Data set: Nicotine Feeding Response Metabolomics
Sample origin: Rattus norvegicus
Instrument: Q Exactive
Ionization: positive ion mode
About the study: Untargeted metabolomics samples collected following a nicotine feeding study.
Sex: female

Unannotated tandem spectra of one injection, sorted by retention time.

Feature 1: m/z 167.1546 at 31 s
strong (>30%): 84.9599 167.1545
medium (5-30%): 102.9704 120.9811 143.9971 125.9865
weak (<5%): 128.0195

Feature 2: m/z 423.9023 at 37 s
strong (>30%): 151.9514 90.9767 135.9776 220.9348 191.0408 219.0832 288.9219
medium (5-30%): 220.0668 150.0140 151.9911 203.9318 288.0541 106.9510 153.9496 177.0249 122.9248 149.9931 201.9344 207.0148
weak (<5%): 134.0193 120.0034 151.0173 177.0614 356.0423 191.0773 271.9513 220.0863 150.9963

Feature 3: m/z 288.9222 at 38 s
strong (>30%): 112.8959 114.8932 169.9861
medium (5-30%): 185.0384 244.1115 229.9804 270.0644 96.9219 167.0277 252.0540 60.0813 164.0296
weak (<5%): 138.0224 231.9391 80.9481 159.0766 139.0330 171.9820 116.8912 200.0448 126.1030 97.0285 168.1135

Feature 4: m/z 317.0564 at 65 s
strong (>30%): 317.0562 289.0612
medium (5-30%): 231.0557 270.0674
weak (<5%): 67.0343

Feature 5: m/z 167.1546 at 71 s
strong (>30%): 84.9599
medium (5-30%): 167.1545 102.9704 120.9811 143.9972 125.9866
weak (<5%): 128.0197

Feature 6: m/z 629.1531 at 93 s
strong (>30%): 337.0626
medium (5-30%): 315.0799 338.0659 160.0608 293.0974 204.0245
weak (<5%): 419.1281 513.1975 584.9428 132.0663 55.9863 53.0698 54.9342

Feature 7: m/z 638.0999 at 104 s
strong (>30%): 160.0606 293.0981 132.0659
medium (5-30%): 294.1017 161.0638
weak (<5%): 247.0928 347.0180

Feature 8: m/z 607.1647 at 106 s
strong (>30%): 315.0805 315.0667
medium (5-30%): 316.0675 293.0985 160.0604 316.0851
weak (<5%): 271.0775 132.8904 359.7018 182.0426 412.4417 403.8130 201.7630 200.8731 132.0656 130.9968 131.8430 255.0478

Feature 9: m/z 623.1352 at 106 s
strong (>30%): 331.0452 287.0553
medium (5-30%): 305.0658 225.0550 243.0657 349.0560 269.0447 332.0490 261.0764
weak (<5%): 342.8801 288.0589

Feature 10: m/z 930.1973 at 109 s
strong (>30%): 293.0982 160.0607
medium (5-30%): 132.0660 294.1013 161.0639
weak (<5%): 247.0934 347.0169

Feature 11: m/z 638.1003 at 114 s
strong (>30%): 160.0606 293.0982 132.0659
medium (5-30%): 161.0640 294.1019
weak (<5%): 347.0176 247.0928 114.0552

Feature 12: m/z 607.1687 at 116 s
strong (>30%): 315.0804 315.0667
medium (5-30%): 316.0672 160.0607 293.0984 316.0840
weak (<5%): 271.0777 201.2301 257.0748 601.0163 402.8053 317.0667 174.0738 547.9386 99.8644 161.1606 155.9075 470.7745 569.7266 484.2984

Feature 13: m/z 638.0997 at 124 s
strong (>30%): 160.0606 293.0982
medium (5-30%): 132.0659 294.1019 161.0643
weak (<5%): 347.0184 133.0690

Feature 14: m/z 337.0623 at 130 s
strong (>30%): 337.0627
medium (5-30%): 317.0564 204.0248 279.0567 203.0775 132.0037 138.0529 175.0459 233.0515 289.0617 221.0880 265.0652 247.0671 215.0873 178.0091
weak (<5%): 197.0773 217.0562 267.0459 146.0191 318.0589 261.0463 231.0554 311.0365 280.0602 281.0322 205.0284 164.0296 62.9822

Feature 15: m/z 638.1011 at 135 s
strong (>30%): 160.0607 293.0982
medium (5-30%): 132.0660 294.1024 347.0179
weak (<5%): 161.0641 114.0552

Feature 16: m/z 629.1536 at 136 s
strong (>30%): 337.0624
medium (5-30%): 315.0800 338.0658 160.0606 204.0246 293.0984

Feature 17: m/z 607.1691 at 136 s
strong (>30%): 315.0818
medium (5-30%): 315.0667 316.0836 160.0608 293.0986
weak (<5%): 335.9008 445.7960 418.7802 193.9047 275.7994

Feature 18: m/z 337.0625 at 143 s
strong (>30%): 337.0628
medium (5-30%): 317.0563 204.0247 279.0565 203.0773 132.0036 289.0610 138.0531 175.0459 267.0461 215.0876 247.0669 197.0772 217.0565
weak (<5%): 178.0097 221.0877 233.0515 318.0601 265.0650 62.9821 160.0349 164.0294 146.0193 311.0366 268.0487 235.0665 281.0331 195.0253

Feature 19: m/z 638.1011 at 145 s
strong (>30%): 160.0606 293.0980 132.0659
medium (5-30%): 294.1012 161.0639 347.0180
weak (<5%): 247.0928

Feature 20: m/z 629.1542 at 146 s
strong (>30%): 337.0623
medium (5-30%): 315.0803 338.0656 160.0605 204.0249 293.0979

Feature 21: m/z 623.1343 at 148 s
strong (>30%): 331.0451 287.0557
medium (5-30%): 243.0649 225.0548 349.0567 305.0658 269.0446 199.0759 332.0490
weak (<5%): 258.0659 202.7888 214.2381 220.2610

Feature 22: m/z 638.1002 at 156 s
strong (>30%): 160.0607 293.0982 132.0660
medium (5-30%): 347.0182 161.0640 294.1025
weak (<5%): 247.0931

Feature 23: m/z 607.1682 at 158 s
strong (>30%): 315.0825 315.0668
medium (5-30%): 160.0604 316.0683 316.0845 293.0984 605.3332 236.9103 91.8902 227.1449 120.8429 153.1095 114.8804 137.8565 244.2028
weak (<5%): 52.9684

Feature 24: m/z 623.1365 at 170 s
strong (>30%): 331.0452 287.0547
medium (5-30%): 305.0666 332.0487 225.0549 243.0657 269.0452 257.0755 603.8312 538.5032 217.0852 604.7626 276.7725 275.7348 303.3341 256.1732 473.9395 161.8333 110.1236 71.0045
weak (<5%): 56.9295 50.9097

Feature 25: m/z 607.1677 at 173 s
strong (>30%): 315.0822 315.0667
medium (5-30%): 316.0693 317.0649 217.8630 445.1651 588.2980 600.0124 400.0070 177.1975 343.0619 278.8066 467.7328 149.1009 67.9160

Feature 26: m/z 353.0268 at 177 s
strong (>30%): 353.0266
medium (5-30%): 317.0569 96.9575 186.0057 265.0476 309.0371 134.9983 91.8908 327.0479 183.9897 249.0166 193.8462 92.8931 251.0086 266.2275 202.2317 151.1467 165.9792 167.9951 143.9116 216.9687 270.0334 69.0257 64.0506 77.9203 57.9918
weak (<5%): 60.0753

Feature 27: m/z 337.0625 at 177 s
strong (>30%): 337.0628
medium (5-30%): 204.0247 279.0569 317.0561 132.0036 203.0776 217.0565 175.0462 138.0531 247.0674
weak (<5%): 221.0878 233.0514 265.0649 215.0878 160.0345 146.0191 289.0619 178.0092 280.0607 205.0285 193.9023 197.0775 62.9822 235.0669 91.8915 281.0316 72.9458

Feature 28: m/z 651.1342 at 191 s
strong (>30%): 315.0801 359.0449
medium (5-30%): 316.0834 91.8918 269.0487

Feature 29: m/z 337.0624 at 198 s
strong (>30%): 337.0627
medium (5-30%): 204.0250 279.0565 203.0773 132.0037 175.0458 317.0571 138.0529 178.0093 233.0513 247.0672
weak (<5%): 146.0195 217.0565 265.0648 261.0464 280.0603 221.0880 205.0283 164.0295 62.9822 160.0349 289.0605 189.0614 152.1961 285.8693 188.9850 113.1342 293.0719

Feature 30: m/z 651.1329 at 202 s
strong (>30%): 315.0803
medium (5-30%): 359.0451 316.0836 91.8926
weak (<5%): 91.8901 269.0488 611.7621 586.9667
